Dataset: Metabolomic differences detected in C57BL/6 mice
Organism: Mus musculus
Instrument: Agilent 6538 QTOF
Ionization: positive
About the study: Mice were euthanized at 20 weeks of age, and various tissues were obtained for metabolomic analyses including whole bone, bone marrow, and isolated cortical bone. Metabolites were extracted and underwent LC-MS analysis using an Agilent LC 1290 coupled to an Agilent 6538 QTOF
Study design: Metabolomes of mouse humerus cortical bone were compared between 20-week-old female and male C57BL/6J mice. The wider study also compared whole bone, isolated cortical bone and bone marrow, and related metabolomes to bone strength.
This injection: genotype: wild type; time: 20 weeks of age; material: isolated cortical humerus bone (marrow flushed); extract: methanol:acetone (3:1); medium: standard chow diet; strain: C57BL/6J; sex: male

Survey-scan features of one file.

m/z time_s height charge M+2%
200.852 531 1.2e3 - -
102.088 533 6.7e3 - -
111.940 533 5.2e3 - -
120.968 533 5.0e3 - -
295.188 533 1.4e3 - -
285.276 533 1.2e3 - -
138.965 533 1.2e3 - -
334.841 533 1.1e3 - -
193.923 534 2.3e3 - -
295.147 534 1.8e3 - -
158.066 534 1.6e3 - -
139.100 535 2.4e3 - -
161.101 535 1.5e3 - -
201.883 537 3.8e3 - -
571.976 537 3.1e3 3 -
243.936 537 1.2e3 - -
189.134 540 1.4e3 - -
197.891 541 1.3e3 - -
305.148 542 2.3e3 - -
152.901 542 2.1e3 - -
231.905 544 3.8e3 - -
164.925 544 1.4e3 - -
151.121 544 1.3e3 - -
106.062 544 1.1e3 - -
126.961 545 4.9e3 - -
153.060 545 1.7e3 - -
236.851 545 1.3e3 - -
586.649 546 2.7e3 3 -
130.998 546 1.8e3 - -
110.941 548 5.3e3 - -
172.856 548 2.1e3 - -
112.954 549 9.1e3 - -
305.154 549 2.5e3 - -
167.152 549 1.2e3 - -
217.097 550 3.8e3 - -
226.152 550 1.8e3 - -
121.964 550 1.3e3 - -
217.103 552 3.5e3 - -
134.891 552 2.1e3 - -
116.102 552 1.2e3 - -
120.964 554 5.7e3 - -
537.188 554 4.9e3 - -
296.062 554 3.0e3 - -
359.045 554 2.7e3 - -
175.915 554 2.2e3 - -
348.072 554 1.7e3 - -
185.095 554 1.4e3 - -
135.919 556 4.7e3 - -
281.092 556 4.2e3 - -
342.058 556 3.8e3 - -
128.960 556 3.3e3 - -
149.935 556 1.6e3 - -
157.891 556 1.1e3 - -
111.510 557 6.1e3 - -
174.874 557 2.0e3 - -
601.662 557 1.9e3 - -
161.981 557 1.1e3 - -
120.968 559 5.1e3 - -
272.087 559 1.2e3 - -
204.889 560 2.5e3 - -
160.982 561 3.6e3 - -
134.887 561 2.9e3 - -
166.128 563 2.8e3 - -
126.101 563 1.3e3 - -
216.918 563 1.2e3 - -
220.100 564 1.3e3 - -
616.338 565 1.5e3 - -
153.064 565 1.4e3 - -
106.062 565 1.3e3 - -
217.103 569 4.7e3 1 -
243.936 569 1.1e3 - -
123.962 571 4.0e3 - -
104.954 571 1.3e3 - -
116.102 571 1.2e3 - -
139.100 572 2.4e3 - -
256.902 572 1.8e3 - -
134.891 574 2.5e3 - -
241.877 574 1.8e3 - -
107.070 574 1.5e3 - -
189.134 574 1.2e3 - -
120.964 575 5.6e3 - -
198.121 575 1.6e3 - -
110.941 576 3.3e3 - -
630.675 576 1.2e3 - -
301.134 578 1.2e3 - -
137.106 579 5.0e3 - -
280.084 579 2.3e3 - -
213.886 579 2.1e3 - -
206.050 579 1.3e3 - -
172.861 582 1.6e3 - -
134.887 584 2.5e3 - -
161.101 584 1.6e3 - -
220.100 586 1.2e3 - -
123.962 587 5.6e3 - -
120.968 587 4.3e3 - -
107.965 589 5.1e3 - -
121.964 590 1.1e3 - -
217.097 591 3.3e3 - -
193.928 593 1.7e3 - -
200.852 594 2.1e3 - -
186.105 595 1.4e3 - -
139.104 597 2.0e3 - -
305.148 597 1.4e3 - -
245.095 597 1.3e3 - -
186.100 598 1.7e3 - -
197.891 598 1.7e3 - -
157.895 598 1.2e3 - -
141.953 601 3.6e3 - -
135.919 601 1.7e3 - -
111.943 602 3.9e3 - -
133.072 602 1.2e3 - -
272.873 602 1.2e3 - -
511.775 604 1.4e3 - -
170.087 606 1.1e3 - -
220.875 608 1.5e3 - -
198.125 609 1.4e3 - -
236.851 610 1.4e3 - -
174.874 610 1.2e3 - -
126.089 612 1.3e3 - -
130.155 613 1.3e3 - -
102.088 614 3.1e3 - -
166.133 614 1.8e3 - -
161.981 614 1.5e3 - -
116.106 614 1.4e3 - -
318.871 614 1.2e3 - -
214.136 616 3.0e3 - -
243.936 616 1.3e3 - -
193.928 617 1.6e3 - -
107.070 617 1.1e3 - -
217.103 620 3.3e3 - -
166.128 620 1.8e3 - -
197.910 620 1.2e3 - -
111.940 621 2.8e3 - -
158.959 621 1.4e3 - -
126.961 624 3.2e3 - -
132.899 624 2.2e3 - -
116.102 624 1.2e3 - -
111.943 625 3.4e3 - -
285.276 629 1.6e3 - -
437.183 629 1.2e3 - -
120.968 635 3.9e3 - -
134.891 635 2.1e3 - -
130.155 635 1.4e3 - -
140.915 636 1.7e3 - -
240.839 636 1.2e3 - -
425.210 636 1.1e3 - -
128.948 638 1.8e3 - -
148.110 639 2.0e3 - -
198.121 639 1.3e3 - -
213.881 642 1.6e3 - -
285.271 642 1.2e3 - -
178.884 642 1.2e3 - -
114.914 643 3.1e3 - -
248.893 643 2.5e3 - -
221.874 643 1.4e3 - -
213.886 644 2.0e3 - -
166.128 646 2.1e3 - -
132.075 646 1.8e3 - -
283.014 646 1.2e3 - -
198.101 647 1.7e3 - -
157.891 647 1.6e3 - -
285.276 647 1.5e3 - -
158.066 648 1.6e3 - -
112.050 648 1.4e3 - -
174.874 650 1.6e3 - -
105.068 651 1.3e3 - -
123.962 654 3.3e3 - -
141.953 654 2.8e3 - -
172.856 654 1.1e3 - -
297.164 654 1.1e3 - -
217.097 655 3.5e3 - -
305.154 655 2.1e3 - -
256.902 657 1.6e3 - -
114.955 659 2.6e3 - -
140.915 659 1.6e3 - -
137.106 661 3.9e3 - -
120.964 661 3.4e3 - -
172.089 661 1.1e3 - -
164.925 662 1.6e3 - -
589.078 663 1.7e3 - -
248.055 663 1.2e3 - -
186.100 665 2.7e3 - -
457.164 665 1.2e3 - -
170.069 666 8.2e3 1 -
229.085 666 6.1e3 - -
126.023 666 4.7e3 - -
228.076 666 1.3e3 - -
222.895 666 1.3e3 - -
148.906 666 1.2e3 - -
268.035 666 1.2e3 - -
229.080 668 4.7e3 - -
115.956 668 3.2e3 - -
479.142 668 1.3e3 - -
200.852 669 1.5e3 - -
226.152 669 1.3e3 - -
198.121 669 1.3e3 - -
230.092 670 2.0e3 - -
288.918 670 1.8e3 - -
241.877 673 1.9e3 - -
217.103 674 3.6e3 - -
